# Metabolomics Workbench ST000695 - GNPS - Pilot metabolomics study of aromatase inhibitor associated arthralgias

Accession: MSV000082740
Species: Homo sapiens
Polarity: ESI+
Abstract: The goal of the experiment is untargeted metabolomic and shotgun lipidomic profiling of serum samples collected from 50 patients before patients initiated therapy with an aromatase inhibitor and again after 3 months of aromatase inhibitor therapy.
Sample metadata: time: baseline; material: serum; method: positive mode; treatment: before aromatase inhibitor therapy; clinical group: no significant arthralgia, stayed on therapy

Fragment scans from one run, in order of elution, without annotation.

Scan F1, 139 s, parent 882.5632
195.1227 (335), 352.3319 (96), 377.3278 (574), 394.3539 (999), 532.2853 (240), 533.2837 (242), 548.2975 (117), 549.3029 (99), 550.3065 (117), 882.5592 (170)

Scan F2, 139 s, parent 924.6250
195.1245 (350), 377.3258 (742), 394.3502 (999), 397.1950 (63), 411.0444 (76), 531.2676 (58), 548.2970 (51), 847.5884 (61), 865.6331 (77), 924.6265 (403)

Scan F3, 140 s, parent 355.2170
295.1945 (999), 313.2050 (414), 355.2177 (138)

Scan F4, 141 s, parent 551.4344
119.0853 (162), 120.0874 (62), 237.1603 (63), 295.1947 (906), 313.2054 (398), 331.2203 (91), 414.1992 (56), 491.2205 (74), 534.2849 (718), 551.4384 (999)

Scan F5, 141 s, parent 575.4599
195.0355 (163), 277.2138 (155), 319.1965 (236), 411.1820 (126), 461.3760 (134), 474.2913 (135), 515.3397 (141), 557.4572 (999), 558.2827 (331), 558.3447 (147)

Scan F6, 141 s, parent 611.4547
279.2354 (125), 295.1940 (999), 313.2066 (511), 355.2220 (151), 551.4377 (983), 558.4626 (98), 569.4502 (160), 576.4739 (451), 594.4785 (499), 611.4542 (377)

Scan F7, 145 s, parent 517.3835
237.1439 (115), 239.1598 (43), 301.2188 (26), 303.2301 (33), 321.2427 (84), 397.1750 (15), 405.1122 (23), 405.1283 (69), 461.1825 (195), 517.3864 (999)

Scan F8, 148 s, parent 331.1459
91.0546 (141), 149.0216 (139), 205.0986 (130), 220.1247 (999), 235.1483 (518), 236.1207 (155), 251.1401 (152), 273.0171 (130), 314.1564 (168), 331.1462 (956)

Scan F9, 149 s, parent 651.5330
59.0636 (107), 184.0738 (999), 185.0769 (248), 497.3442 (49), 634.4672 (55), 651.5295 (927)

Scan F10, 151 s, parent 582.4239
184.0734 (110), 300.2898 (52), 506.3586 (59), 524.3708 (999), 582.4238 (112)

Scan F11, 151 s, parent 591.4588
59.0646 (35), 311.2236 (66), 339.2469 (45), 386.3543 (22), 533.3419 (19), 537.4205 (24), 538.4385 (33), 556.4521 (78), 574.4570 (121), 591.4589 (999)

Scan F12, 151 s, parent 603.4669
321.2101 (999), 339.2215 (306), 603.4650 (880)

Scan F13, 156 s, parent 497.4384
89.0611 (191), 133.0863 (279), 134.0897 (85), 177.1136 (132), 178.1167 (59), 184.0725 (56), 239.1513 (45), 283.1757 (999), 284.1794 (850), 480.3950 (537)

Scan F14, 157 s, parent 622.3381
104.1081 (49), 184.0736 (259), 219.1807 (41), 447.2117 (41), 459.2189 (42), 503.2458 (30), 506.2961 (90), 524.3660 (48), 562.3256 (109), 622.3400 (999)

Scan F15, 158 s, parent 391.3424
89.0607 (103), 133.0861 (133), 149.0235 (999), 167.0294 (102), 195.0374 (127), 195.1232 (363), 251.0474 (125), 279.1556 (170), 331.1925 (100), 373.0628 (100)

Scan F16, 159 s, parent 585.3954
195.0372 (92), 219.1754 (540), 220.1784 (610), 221.1819 (275), 299.1390 (660), 300.1409 (32), 568.4608 (43), 585.3905 (999)

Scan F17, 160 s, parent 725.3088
88.0785 (74), 116.9689 (89), 195.0377 (999), 393.0918 (153), 469.1210 (177), 525.1813 (400), 581.2441 (618), 637.3076 (639), 695.3058 (243), 725.3037 (859)

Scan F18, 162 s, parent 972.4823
581.2426 (135), 637.3067 (999), 654.3334 (248), 972.4837 (199)

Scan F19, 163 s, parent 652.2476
184.0745 (51), 599.8277 (69), 635.2914 (999)

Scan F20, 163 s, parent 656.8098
526.1819 (43), 527.1872 (82), 581.2452 (67), 582.2478 (85), 583.2496 (384), 637.3040 (212), 639.3132 (999), 656.8098 (56)

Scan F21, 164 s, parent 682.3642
525.1819 (26), 581.2428 (107), 637.3048 (212), 682.3644 (999)

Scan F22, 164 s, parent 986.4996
581.2418 (139), 637.3040 (999), 654.3329 (208), 659.2911 (46), 660.2779 (41), 675.2727 (100), 677.2589 (41), 682.3599 (796), 986.4992 (275)

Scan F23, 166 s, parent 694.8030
59.0630 (275), 579.5340 (319), 581.2354 (285), 581.2531 (174), 634.4515 (131), 637.3042 (999), 656.2784 (275), 665.2900 (110), 686.2899 (653), 694.8058 (912)

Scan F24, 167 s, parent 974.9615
581.2429 (131), 582.2496 (46), 637.3052 (999), 638.3102 (195), 639.3135 (169), 640.3101 (64), 654.3297 (198), 659.2862 (630), 974.9618 (736)

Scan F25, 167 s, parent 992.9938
581.2437 (171), 637.3066 (999), 654.3315 (225), 655.3463 (43), 659.2849 (66), 695.3610 (819)

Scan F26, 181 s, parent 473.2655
59.0647 (194), 116.9689 (40), 195.0357 (152), 279.0787 (15), 279.0938 (82), 301.1801 (8), 386.9639 (18), 413.1752 (31), 473.2664 (999)

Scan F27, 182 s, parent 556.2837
159.0805 (163), 175.0158 (50), 231.0773 (48), 357.0714 (48), 373.0995 (76), 483.1891 (100), 539.2549 (999)

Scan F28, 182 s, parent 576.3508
119.0853 (310), 133.0643 (47), 263.1280 (98), 397.2013 (112), 411.1803 (54), 531.2744 (999)

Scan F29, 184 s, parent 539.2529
159.0803 (425), 175.0162 (100), 184.0736 (198), 185.0739 (67), 231.0796 (162), 253.1218 (78), 483.1967 (218), 521.3710 (48), 521.3990 (56), 539.2594 (999)

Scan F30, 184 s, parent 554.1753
207.0321 (55), 223.0639 (252), 266.9987 (105), 281.0509 (181), 297.0839 (81), 355.0713 (747), 371.1028 (999), 420.1887 (42), 537.1440 (80), 554.1756 (111)

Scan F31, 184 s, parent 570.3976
377.3432 (999), 401.3502 (65), 442.3415 (114), 499.4545 (110), 517.3546 (143), 517.4586 (194), 535.4656 (101), 553.3804 (111), 553.4772 (98), 570.3979 (293)

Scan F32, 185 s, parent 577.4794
119.0863 (230), 120.0900 (95), 263.1274 (63), 264.1307 (59), 397.2028 (49), 398.2056 (95), 531.2734 (72), 532.2789 (999), 559.4769 (73), 577.4868 (93)

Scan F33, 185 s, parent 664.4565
184.0745 (172), 647.4294 (9), 664.4587 (999)

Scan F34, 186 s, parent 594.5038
279.2330 (62), 391.3656 (104), 405.3770 (111), 443.3751 (56), 477.3960 (83), 523.4344 (100), 541.4633 (247), 559.4684 (999), 577.4816 (710), 594.5040 (236)

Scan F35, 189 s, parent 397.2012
119.0870 (459), 149.0265 (201), 150.0249 (183), 216.9555 (198), 256.9622 (383), 256.9741 (144), 337.0717 (384), 379.3058 (233), 380.2183 (815), 397.1982 (999)

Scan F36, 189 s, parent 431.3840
116.9693 (97), 165.0849 (82), 173.1320 (88), 195.0378 (166), 211.1794 (114), 228.1950 (153), 237.0836 (368), 244.1942 (114), 312.3008 (93), 431.3857 (999)

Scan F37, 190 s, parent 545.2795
165.0310 (54), 183.0403 (179), 229.0015 (262), 379.1051 (147), 435.1693 (999), 545.2821 (206)

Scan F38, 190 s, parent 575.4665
59.0630 (35), 151.1159 (24), 271.2040 (21), 433.1582 (270), 540.2844 (60), 557.4493 (81), 557.4733 (76), 575.4625 (999)

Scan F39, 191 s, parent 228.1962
67.0548 (173), 81.0706 (270), 93.0692 (152), 95.0869 (375), 105.0327 (151), 109.1015 (184), 175.1476 (385), 193.1587 (524), 211.1705 (372), 228.1942 (999)

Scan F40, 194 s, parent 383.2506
323.2252 (999), 341.2363 (332), 383.2562 (591)

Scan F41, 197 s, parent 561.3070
217.0174 (999), 367.2778 (59), 561.3110 (282)

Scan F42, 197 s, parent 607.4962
309.1251 (86), 323.2273 (896), 341.2382 (330), 607.5016 (999)

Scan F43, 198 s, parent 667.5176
309.2104 (116), 323.2286 (302), 327.2233 (53), 341.2386 (157), 383.2404 (24), 383.2596 (45), 401.2597 (32), 607.5009 (340), 626.1022 (26), 667.5156 (999)

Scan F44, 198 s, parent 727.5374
309.2112 (144), 323.2274 (159), 327.2218 (57), 341.2379 (60), 383.2546 (171), 443.2697 (233), 607.4990 (195), 667.5203 (999)

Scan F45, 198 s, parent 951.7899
607.4989 (104), 667.5193 (999), 685.5259 (45), 891.7620 (40), 951.7874 (141)

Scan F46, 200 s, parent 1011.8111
667.5193 (999), 685.5302 (40), 727.5374 (115), 951.7780 (80), 1011.8093 (676)

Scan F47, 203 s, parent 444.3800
59.0629 (695), 323.2267 (41), 324.2285 (130), 342.2399 (47), 384.2541 (48), 444.3796 (999)

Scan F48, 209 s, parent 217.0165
98.9778 (112), 111.0455 (70), 127.0747 (75), 133.9728 (68), 155.0701 (83), 158.0155 (114), 173.0810 (27), 175.9822 (21), 182.1257 (23), 217.0195 (999)

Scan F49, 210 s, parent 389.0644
116.9679 (307), 195.0363 (999), 371.0538 (204), 389.0663 (56)

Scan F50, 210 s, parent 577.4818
195.0347 (145), 279.2372 (173), 391.3587 (68), 405.3708 (185), 415.3556 (70), 523.4380 (53), 532.2714 (279), 541.4627 (134), 559.4686 (785), 577.4892 (999)

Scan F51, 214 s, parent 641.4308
219.1745 (971), 448.3906 (123), 458.4003 (43), 624.3900 (66), 624.4254 (46), 641.4290 (999)

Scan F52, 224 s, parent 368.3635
59.0625 (999), 101.0600 (121), 149.0236 (113), 293.2352 (42), 333.1979 (60), 333.2859 (42), 351.2365 (232), 351.3241 (55), 368.3626 (396)

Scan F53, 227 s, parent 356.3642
59.0630 (999), 253.1422 (157), 298.3138 (73), 356.3656 (450)

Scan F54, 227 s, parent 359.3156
230.0497 (117), 238.9983 (179), 256.9583 (124), 267.2655 (441), 298.3178 (267), 299.3266 (200), 316.9654 (343), 341.3052 (947), 342.0966 (999), 342.1094 (551)

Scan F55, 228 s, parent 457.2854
250.9917 (111), 289.0975 (103), 323.2305 (610), 337.2405 (193), 341.2328 (129), 345.1636 (143), 355.2579 (79), 397.2598 (97), 401.2249 (490), 457.2878 (999)

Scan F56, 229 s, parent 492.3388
116.9653 (85), 195.0357 (859), 251.0415 (79), 251.0543 (82), 307.1075 (229), 363.1713 (381), 419.2399 (231), 457.3368 (104), 475.2990 (581), 492.3442 (999)

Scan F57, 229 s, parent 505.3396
59.0618 (282), 145.0936 (16), 195.0372 (45), 205.1351 (28), 217.1202 (29), 391.3463 (51), 488.3134 (29), 496.8599 (14), 496.8835 (29), 505.3396 (999)

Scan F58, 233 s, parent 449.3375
59.0625 (519), 195.0356 (45), 243.0183 (44), 255.0040 (68), 273.0093 (35), 325.9709 (26), 368.3333 (41), 389.2513 (53), 431.4124 (30), 449.3405 (999)

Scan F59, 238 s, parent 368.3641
59.0636 (571), 59.0771 (73), 87.0466 (132), 149.0260 (193), 165.0899 (81), 307.9855 (166), 351.2074 (177), 351.2336 (520), 351.2473 (118), 368.3687 (999)

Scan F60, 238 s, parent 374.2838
97.1003 (28), 123.1184 (42), 163.0751 (36), 339.2827 (145), 357.2903 (18), 374.2798 (999)

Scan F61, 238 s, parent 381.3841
172.9476 (96), 195.0400 (68), 196.1209 (51), 240.9822 (56), 278.9707 (152), 321.2094 (114), 336.3318 (233), 364.2720 (121), 364.3178 (69), 381.3819 (999)

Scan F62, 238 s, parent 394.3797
59.0630 (999), 195.1225 (86), 293.0100 (60), 394.3792 (426)

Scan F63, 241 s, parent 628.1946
223.0646 (211), 266.9999 (135), 281.0516 (163), 297.0823 (75), 341.0170 (149), 355.0702 (788), 371.1018 (999), 429.0908 (140), 445.1217 (277), 628.1951 (583)

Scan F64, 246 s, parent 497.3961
59.0626 (344), 184.0779 (172), 283.1742 (131), 435.1328 (88), 437.2964 (88), 437.3193 (118), 462.3636 (91), 479.3387 (193), 480.3821 (93), 497.4014 (999)

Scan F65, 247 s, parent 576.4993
279.2330 (610), 447.3541 (46), 523.4543 (74), 541.4645 (95), 559.4727 (999), 576.4952 (758)

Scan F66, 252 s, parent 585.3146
116.9684 (69), 195.0367 (999), 299.1408 (164), 585.3100 (156)

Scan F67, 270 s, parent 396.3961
59.0626 (999), 101.0600 (54), 149.0229 (394), 249.0760 (46), 261.1478 (60), 379.2113 (244), 396.3934 (358)

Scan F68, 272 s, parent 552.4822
89.0618 (54), 133.0874 (61), 159.0856 (42), 165.0911 (65), 177.1112 (41), 283.1780 (65), 341.3406 (43), 376.2866 (45), 535.4590 (619), 552.4820 (999)

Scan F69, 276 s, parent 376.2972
256.9733 (67), 257.2048 (36), 259.1652 (27), 274.9728 (19), 315.9785 (20), 341.2470 (10), 374.2671 (11), 376.2952 (999)

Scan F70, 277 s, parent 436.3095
149.0231 (47), 374.2689 (55), 376.2888 (614), 392.2736 (39), 394.2973 (198), 419.3141 (105), 436.3120 (999)

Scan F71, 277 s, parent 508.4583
89.0611 (44), 133.0849 (93), 195.0334 (66), 239.1465 (109), 491.2992 (468), 491.4293 (279), 491.4415 (999)

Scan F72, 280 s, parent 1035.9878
360.3248 (999), 361.3278 (486), 697.6599 (189), 698.6624 (324)

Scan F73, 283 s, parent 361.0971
91.0567 (77), 105.0321 (55), 159.0790 (79), 163.0722 (124), 223.0515 (204), 240.9895 (215), 279.1122 (210), 305.0423 (275), 305.1331 (75), 361.0952 (999)

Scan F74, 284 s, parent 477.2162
215.1430 (109), 223.0519 (142), 243.1747 (41), 271.2058 (184), 279.1150 (260), 305.0352 (147), 335.1777 (523), 361.0976 (348), 417.1591 (999)

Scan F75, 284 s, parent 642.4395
385.3016 (189), 505.3442 (249), 511.1979 (101), 512.1968 (114), 513.1967 (162), 568.2704 (115), 569.2576 (118), 625.3223 (999), 625.4083 (623), 642.4409 (473)

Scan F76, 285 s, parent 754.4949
59.0630 (83), 338.3369 (64), 417.1578 (999), 621.3228 (433), 681.1592 (75), 694.3525 (126), 698.1840 (101), 737.2324 (337), 737.2512 (549), 754.4993 (232)

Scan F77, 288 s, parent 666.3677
509.1862 (120), 565.2488 (85), 621.3120 (999), 666.3697 (989)

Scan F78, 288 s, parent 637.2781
453.1260 (79), 509.1918 (470), 565.2521 (238), 581.2496 (89), 621.3153 (999)

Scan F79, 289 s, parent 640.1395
454.1292 (54), 455.1296 (50), 509.1875 (41), 510.1908 (183), 511.1939 (226), 566.2531 (102), 567.2572 (194), 622.3154 (285), 623.3184 (999)

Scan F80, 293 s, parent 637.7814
223.0522 (42), 279.1152 (47), 335.1782 (56), 453.1238 (87), 509.1865 (334), 565.2489 (222), 621.3123 (999)

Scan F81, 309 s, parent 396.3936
59.0630 (986), 101.0631 (209), 113.1337 (116), 119.0734 (87), 149.0232 (999), 249.0741 (209), 261.1516 (107), 379.2104 (312), 379.2289 (232), 396.3967 (237)

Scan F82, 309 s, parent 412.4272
59.0625 (999), 100.1114 (107), 175.1357 (118), 293.0035 (148), 352.0508 (133), 367.2578 (238), 395.2718 (454), 395.3602 (159), 395.3899 (106), 412.4251 (848)

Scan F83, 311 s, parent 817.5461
163.1125 (59), 179.1073 (51), 219.1741 (159), 470.2319 (91), 576.2704 (94), 632.3319 (186), 688.3967 (517), 744.4606 (170), 800.5204 (121), 817.5510 (999)

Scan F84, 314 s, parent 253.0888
59.0626 (411), 116.9684 (542), 134.9803 (49), 195.0359 (999), 253.0916 (111)

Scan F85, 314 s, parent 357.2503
86.0972 (51), 162.9476 (133), 184.0755 (60), 236.2388 (84), 264.2686 (117), 340.3342 (41), 340.3559 (277), 348.2411 (235), 348.2515 (93), 357.2487 (999)

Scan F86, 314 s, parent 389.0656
116.9682 (258), 195.0366 (999), 371.0558 (172), 389.0625 (58)

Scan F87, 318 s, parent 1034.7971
514.4727 (172), 638.4332 (55), 638.4565 (164), 675.5704 (56), 697.5271 (999), 697.5529 (414), 698.5331 (229), 724.5249 (116), 840.4275 (94), 1034.7910 (556)

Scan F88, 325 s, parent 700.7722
184.0739 (999), 495.4413 (201), 517.4244 (247), 639.4697 (76), 641.4064 (92), 641.4301 (111), 641.4766 (92), 655.4442 (259), 665.4700 (210), 683.5320 (118)

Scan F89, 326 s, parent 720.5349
184.0721 (42), 500.4844 (84), 518.4887 (52), 621.3445 (399), 690.9921 (60), 720.5361 (999)

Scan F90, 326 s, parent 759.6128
184.0733 (273), 701.5609 (999)

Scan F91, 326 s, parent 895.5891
184.0735 (173), 701.5602 (999), 895.5923 (164)

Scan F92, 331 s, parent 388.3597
111.0469 (31), 129.0549 (114), 147.0648 (30), 195.0364 (39), 241.1842 (22), 259.1916 (52), 358.2595 (44), 371.2323 (45), 371.3183 (181), 388.3564 (999)

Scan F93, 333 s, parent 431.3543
116.9700 (137), 165.0912 (171), 166.0939 (230), 167.0711 (575), 167.0964 (114), 195.0362 (571), 207.1040 (114), 237.0839 (999), 403.3466 (122), 413.3506 (114)

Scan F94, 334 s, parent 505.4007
59.0621 (631), 470.3733 (34), 505.4011 (999)

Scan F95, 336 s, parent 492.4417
149.0265 (408), 251.0480 (233), 307.1114 (478), 363.1724 (995), 419.2286 (221), 429.3711 (902), 447.3506 (707), 475.2977 (999), 475.3263 (270), 492.4451 (652)

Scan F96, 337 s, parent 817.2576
59.0631 (86), 179.1057 (42), 184.0730 (43), 219.1728 (100), 234.1998 (20), 758.4178 (40), 758.4351 (49), 758.5515 (35), 765.0125 (22), 817.2664 (999)

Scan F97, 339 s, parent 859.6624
184.0740 (125), 283.0255 (24), 413.2685 (28), 577.5096 (15), 625.5145 (17), 777.5218 (17), 799.5311 (39), 801.5677 (42), 801.6578 (21), 859.6643 (999)

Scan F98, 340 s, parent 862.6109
184.0738 (105), 804.5540 (999), 862.6083 (163)

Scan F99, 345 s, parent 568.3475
327.0840 (55), 383.1443 (177), 439.2052 (613), 495.2661 (456), 551.3305 (999)

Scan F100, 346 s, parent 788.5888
184.0730 (155), 730.5396 (999), 788.5971 (223)

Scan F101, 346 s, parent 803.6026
219.1751 (999), 220.1783 (792), 221.1807 (180), 786.5327 (304)

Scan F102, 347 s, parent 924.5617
184.0741 (121), 730.5359 (999), 924.5634 (323)

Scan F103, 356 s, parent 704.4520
184.0739 (999), 185.0771 (377), 686.5685 (82), 702.3192 (42)

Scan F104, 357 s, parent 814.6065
184.0743 (113), 756.5560 (999), 814.6069 (195)

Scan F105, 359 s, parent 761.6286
184.0736 (246), 703.5765 (999), 761.6265 (112)

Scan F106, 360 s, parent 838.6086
184.0737 (106), 780.5554 (999), 838.6080 (159)

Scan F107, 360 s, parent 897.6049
184.0736 (167), 703.5770 (999), 897.6036 (182)

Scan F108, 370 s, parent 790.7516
184.0734 (486), 369.3523 (999), 404.3900 (370), 649.5211 (102), 732.5550 (874), 756.5542 (137), 780.5625 (115), 781.5570 (102), 782.5738 (151), 783.5779 (102)

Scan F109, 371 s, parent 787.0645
184.0736 (336), 185.0795 (63), 186.0783 (57), 550.3312 (42), 729.5746 (42), 729.6025 (48), 745.5386 (45), 766.5488 (58), 767.5635 (44), 787.0579 (999)

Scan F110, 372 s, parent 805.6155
184.0738 (273), 600.5078 (14), 621.4899 (21), 622.4911 (66), 745.4792 (17), 746.4838 (84), 769.4814 (13), 782.5765 (65), 787.6048 (15), 805.6179 (999)

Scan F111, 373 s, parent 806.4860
86.0981 (41), 125.0005 (89), 184.0737 (999), 184.9629 (68), 496.3408 (63), 803.9844 (237)

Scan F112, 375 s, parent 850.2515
281.0517 (78), 297.0874 (37), 341.0180 (103), 355.0702 (380), 371.1032 (260), 429.0906 (156), 445.1206 (159), 503.1074 (65), 815.2155 (154), 850.2525 (999)

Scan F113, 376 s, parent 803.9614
184.0738 (565), 185.0764 (58), 782.5705 (941), 783.5739 (999), 784.5776 (193)

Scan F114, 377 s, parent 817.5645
184.0739 (854), 759.5719 (771), 782.5652 (197), 784.5790 (168), 806.5695 (999), 807.5745 (382), 808.5750 (489), 809.5728 (477), 810.5726 (117), 810.5976 (137)

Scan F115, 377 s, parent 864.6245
184.0737 (100), 806.5702 (999), 864.6229 (148)

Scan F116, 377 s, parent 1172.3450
184.0715 (179), 718.5905 (155), 732.5392 (171), 732.5711 (215), 758.5616 (394), 780.5574 (195), 782.5720 (714), 804.5436 (321), 806.5707 (999), 1172.3392 (933)

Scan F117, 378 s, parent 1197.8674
184.0727 (95), 782.5669 (563), 783.5738 (302), 804.5485 (56), 806.5687 (999), 807.5712 (498)

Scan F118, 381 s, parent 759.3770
125.0002 (72), 184.0734 (999), 185.0761 (286), 757.1354 (75)
